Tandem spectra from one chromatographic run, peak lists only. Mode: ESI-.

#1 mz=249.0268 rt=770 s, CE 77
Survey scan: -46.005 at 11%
66.9488 ; intensité 29
77.0109 ; intensité 82
79.0067 ; intensité 99
124.0202 ; intensité 100
126.0157 ; intensité 99
157.9875 ; intensité 61
162.8117 ; intensité 29
244.1901 ; intensité 29

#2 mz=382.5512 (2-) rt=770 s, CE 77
96.9701 ; intensité 33
99.7482 ; intensité 36
100.7812 ; intensité 39
134.0474 ; intensité 100
156.6578 ; intensité 34
201.0342 ; intensité 38
554.7433 ; intensité 38
585.1152 ; intensité 42

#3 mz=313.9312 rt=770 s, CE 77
61.9886 ; intensité 100
139.8638 ; intensité 21
191.7724 ; intensité 19
217.2384 ; intensité 21
294.9566 ; intensité 22

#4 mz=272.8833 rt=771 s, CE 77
99.9260 ; intensité 43
116.9287 ; intensité 100
254.1286 ; intensité 5
272.8827 ; intensité 5

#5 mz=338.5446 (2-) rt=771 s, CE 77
78.9592 ; intensité 100
83.2625 ; intensité 11
89.0250 ; intensité 12
106.5042 ; intensité 10
106.7868 ; intensité 10
111.0203 ; intensité 24
158.9261 ; intensité 21
349.1384 ; intensité 10
354.0601 ; intensité 11
414.0836 ; intensité 13

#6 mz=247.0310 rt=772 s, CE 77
64.9527 ; intensité 31
74.9954 ; intensité 2
77.0109 ; intensité 78
90.0318 ; intensité 13
122.0047 ; intensité 4
124.0198 ; intensité 100
155.9918 ; intensité 13

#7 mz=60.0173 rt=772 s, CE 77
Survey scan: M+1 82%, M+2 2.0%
60.0173 ; intensité 100

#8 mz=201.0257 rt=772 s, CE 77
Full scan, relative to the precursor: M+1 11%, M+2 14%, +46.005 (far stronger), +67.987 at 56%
47.1392 ; intensité 4
59.0139 ; intensité 100
73.1868 ; intensité 4
157.0367 ; intensité 10

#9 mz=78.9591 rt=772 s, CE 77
78.9592 ; intensité 100

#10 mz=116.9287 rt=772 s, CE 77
73.0296 ; intensité 51
91.9392 ; intensité 3
99.9260 ; intensité 30
116.9288 ; intensité 100

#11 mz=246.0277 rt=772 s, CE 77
60.0316 ; intensité 43
64.9528 ; intensité 51
76.0075 ; intensité 47
77.0110 ; intensité 100
123.0167 ; intensité 60
124.0200 ; intensité 75
194.8707 ; intensité 40

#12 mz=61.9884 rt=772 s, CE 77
45.9935 ; intensité 7
61.9885 ; intensité 100

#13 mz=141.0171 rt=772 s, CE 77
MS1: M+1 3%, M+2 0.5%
59.0139 ; intensité 100

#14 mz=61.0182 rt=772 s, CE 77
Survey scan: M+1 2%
61.0182 ; intensité 100

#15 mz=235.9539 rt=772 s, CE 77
57.9273 ; intensité 59
59.0140 ; intensité 100
70.9834 ; intensité 68
74.8787 ; intensité 60
138.1839 ; intensité 57
192.1947 ; intensité 83
224.2138 ; intensité 64

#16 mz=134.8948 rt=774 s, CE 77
45.3775 ; intensité 2
45.7367 ; intensité 2
57.6771 ; intensité 2
73.6975 ; intensité 2
95.2043 ; intensité 2
99.9259 ; intensité 12
102.7163 ; intensité 2
134.8949 ; intensité 100

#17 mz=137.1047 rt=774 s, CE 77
41.9248 ; intensité 11
56.9535 ; intensité 13
99.9264 ; intensité 21
137.1046 ; intensité 100

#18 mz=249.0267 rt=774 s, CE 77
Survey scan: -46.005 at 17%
61.9206 ; intensité 30
66.9486 ; intensité 54
77.0109 ; intensité 72
79.0068 ; intensité 100
124.0199 ; intensité 85
126.0157 ; intensité 99

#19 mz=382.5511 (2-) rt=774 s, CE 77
134.0476 ; intensité 100
158.9256 ; intensité 51
205.6303 ; intensité 47
311.1608 ; intensité 52
339.0798 ; intensité 49
432.0042 ; intensité 49
662.9789 ; intensité 48

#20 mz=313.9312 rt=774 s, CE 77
61.9885 ; intensité 100
80.9317 ; intensité 17
223.7969 ; intensité 20
305.2899 ; intensité 19

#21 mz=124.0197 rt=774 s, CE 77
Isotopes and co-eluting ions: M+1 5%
51.4212 ; intensité 91
59.3259 ; intensité 77
70.3981 ; intensité 93
94.0300 ; intensité 100
94.9703 ; intensité 85

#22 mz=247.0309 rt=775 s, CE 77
63.9277 ; intensité 2
64.9526 ; intensité 32
74.9952 ; intensité 3
77.0108 ; intensité 75
90.0320 ; intensité 13
122.0034 ; intensité 4
124.0198 ; intensité 100
155.9919 ; intensité 13

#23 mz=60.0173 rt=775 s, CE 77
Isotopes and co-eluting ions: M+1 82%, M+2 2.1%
60.0173 ; intensité 100

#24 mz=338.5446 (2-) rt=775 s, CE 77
78.9591 ; intensité 100
84.0623 ; intensité 2
89.0245 ; intensité 17
96.9696 ; intensité 14
100.0406 ; intensité 7
111.0202 ; intensité 36
142.0507 ; intensité 5
158.9255 ; intensité 33
176.9348 ; intensité 4
272.9568 ; intensité 7
274.0937 ; intensité 6
282.0381 ; intensité 5
290.9693 ; intensité 4
305.0179 ; intensité 4
323.0299 ; intensité 3
354.0604 ; intensité 7
384.9839 ; intensité 5
402.9938 ; intensité 10

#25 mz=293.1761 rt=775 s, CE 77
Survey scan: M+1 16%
148.0532 ; intensité 8
220.1476 ; intensité 70
221.1550 ; intensité 100
236.1053 ; intensité 63

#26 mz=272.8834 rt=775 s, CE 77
99.9259 ; intensité 40
116.9288 ; intensité 100
186.2058 ; intensité 5
254.8736 ; intensité 6
272.8851 ; intensité 7

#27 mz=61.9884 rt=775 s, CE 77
45.9936 ; intensité 6
61.9885 ; intensité 100

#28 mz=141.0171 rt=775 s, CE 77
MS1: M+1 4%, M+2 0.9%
59.0139 ; intensité 100

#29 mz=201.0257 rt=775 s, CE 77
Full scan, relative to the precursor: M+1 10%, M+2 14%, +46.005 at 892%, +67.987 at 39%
51.9912 ; intensité 5
59.0139 ; intensité 100
157.0352 ; intensité 6
171.8202 ; intensité 5
201.0257 ; intensité 5

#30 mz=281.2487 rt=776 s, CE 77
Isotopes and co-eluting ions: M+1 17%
169.8099 ; intensité 10
281.2488 ; intensité 100

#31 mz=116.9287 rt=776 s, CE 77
73.0297 ; intensité 44
99.9260 ; intensité 29
116.9288 ; intensité 100

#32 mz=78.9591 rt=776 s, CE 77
53.8812 ; intensité 4
78.9591 ; intensité 100

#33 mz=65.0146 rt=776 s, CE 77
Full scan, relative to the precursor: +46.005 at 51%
56.6865 ; intensité 5
65.0146 ; intensité 100

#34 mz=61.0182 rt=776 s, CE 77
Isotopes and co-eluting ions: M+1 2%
61.0182 ; intensité 100

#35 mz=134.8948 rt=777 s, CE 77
99.9262 ; intensité 12
134.8949 ; intensité 100

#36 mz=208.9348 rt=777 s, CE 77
65.9732 ; intensité 79
91.0432 ; intensité 100
93.3722 ; intensité 91

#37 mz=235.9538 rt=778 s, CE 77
52.2274 ; intensité 36
59.0141 ; intensité 100
61.9885 ; intensité 41
64.5048 ; intensité 41
68.5284 ; intensité 42
71.4116 ; intensité 35
111.9783 ; intensité 38
112.3674 ; intensité 38

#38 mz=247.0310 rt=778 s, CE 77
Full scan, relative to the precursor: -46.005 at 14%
64.9525 ; intensité 28
74.9954 ; intensité 3
77.0108 ; intensité 80
90.0316 ; intensité 12
122.0043 ; intensité 3
124.0198 ; intensité 100
155.9919 ; intensité 13

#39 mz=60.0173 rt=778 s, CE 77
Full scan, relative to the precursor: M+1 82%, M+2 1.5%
60.0173 ; intensité 100

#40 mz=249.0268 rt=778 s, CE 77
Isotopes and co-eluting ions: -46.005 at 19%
79.0066 ; intensité 88
121.1310 ; intensité 76
124.0196 ; intensité 93
126.0153 ; intensité 100

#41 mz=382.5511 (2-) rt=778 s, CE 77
85.0669 ; intensité 46
88.8988 ; intensité 59
122.9191 ; intensité 48
134.0474 ; intensité 100
144.8952 ; intensité 49
152.1087 ; intensité 47
293.6679 ; intensité 55
357.0934 ; intensité 66
444.4598 ; intensité 57
459.5388 ; intensité 64
627.4545 ; intensité 69

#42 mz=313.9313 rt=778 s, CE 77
61.9885 ; intensité 100
94.5707 ; intensité 17
123.5210 ; intensité 18
177.1825 ; intensité 16
192.1019 ; intensité 16
301.6685 ; intensité 17

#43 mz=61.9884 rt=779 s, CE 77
45.9935 ; intensité 7
61.9885 ; intensité 100

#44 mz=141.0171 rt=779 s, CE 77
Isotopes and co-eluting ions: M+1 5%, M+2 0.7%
59.0139 ; intensité 100
141.0170 ; intensité 1

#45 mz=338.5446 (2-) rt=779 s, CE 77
78.9592 ; intensité 100
89.0249 ; intensité 10
111.0204 ; intensité 23
158.9259 ; intensité 25
183.7155 ; intensité 8
217.9423 ; intensité 8
224.4193 ; intensité 9
478.0694 ; intensité 8

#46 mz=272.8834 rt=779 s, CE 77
50.1224 ; intensité 5
99.9260 ; intensité 41
116.9287 ; intensité 100
206.3921 ; intensité 5
272.8847 ; intensité 9

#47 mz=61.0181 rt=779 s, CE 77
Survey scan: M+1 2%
61.0182 ; intensité 100

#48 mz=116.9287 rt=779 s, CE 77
73.0296 ; intensité 49
99.9260 ; intensité 38
112.0746 ; intensité 3
116.9289 ; intensité 100

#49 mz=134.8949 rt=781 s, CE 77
46.0164 ; intensité 2
99.9257 ; intensité 15
134.8950 ; intensité 100

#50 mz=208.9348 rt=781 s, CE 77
60.4268 ; intensité 95
71.2380 ; intensité 92
81.5353 ; intensité 99
100.1886 ; intensité 87
115.8434 ; intensité 100
122.3580 ; intensité 87
176.8311 ; intensité 99

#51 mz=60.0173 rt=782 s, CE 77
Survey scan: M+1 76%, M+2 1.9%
60.0173 ; intensité 100

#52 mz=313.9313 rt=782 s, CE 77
60.8923 ; intensité 20
61.9885 ; intensité 100
89.0932 ; intensité 20
157.0409 ; intensité 20
183.8780 ; intensité 18

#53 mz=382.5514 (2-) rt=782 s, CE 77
87.8824 ; intensité 100
108.4853 ; intensité 74
118.9666 ; intensité 78
134.0479 ; intensité 77
180.8157 ; intensité 77
216.7379 ; intensité 76
227.0142 ; intensité 77
401.2303 ; intensité 81
593.2808 ; intensité 98

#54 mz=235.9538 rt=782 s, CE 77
59.0141 ; intensité 100
64.1660 ; intensité 53
68.7776 ; intensité 51
84.7334 ; intensité 58
105.7680 ; intensité 55
117.2991 ; intensité 48
133.4295 ; intensité 53

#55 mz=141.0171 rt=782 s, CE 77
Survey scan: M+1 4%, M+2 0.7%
59.0140 ; intensité 100

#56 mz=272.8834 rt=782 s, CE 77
99.9257 ; intensité 40
116.9287 ; intensité 100
177.1945 ; intensité 6
272.8824 ; intensité 8

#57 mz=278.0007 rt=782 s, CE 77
67.6746 ; intensité 85
67.9781 ; intensité 87
73.6991 ; intensité 100

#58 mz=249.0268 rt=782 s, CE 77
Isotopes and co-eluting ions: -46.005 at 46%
74.7327 ; intensité 58
76.1084 ; intensité 62
126.0158 ; intensité 100
143.7679 ; intensité 59
213.1883 ; intensité 77

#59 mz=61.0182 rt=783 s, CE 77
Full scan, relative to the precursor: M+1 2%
61.0182 ; intensité 100

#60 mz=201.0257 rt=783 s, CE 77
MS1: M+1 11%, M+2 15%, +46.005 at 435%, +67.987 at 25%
59.0139 ; intensité 100
157.0363 ; intensité 10
188.2145 ; intensité 6
201.0259 ; intensité 7

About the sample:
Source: Escherichia coli
Acquired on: Thermo Orbitrap Exploris 240
Material: bacterial cell pellet
Strain: clinical isolate
Treatment: untreated growth control
Time: 0 h
Project: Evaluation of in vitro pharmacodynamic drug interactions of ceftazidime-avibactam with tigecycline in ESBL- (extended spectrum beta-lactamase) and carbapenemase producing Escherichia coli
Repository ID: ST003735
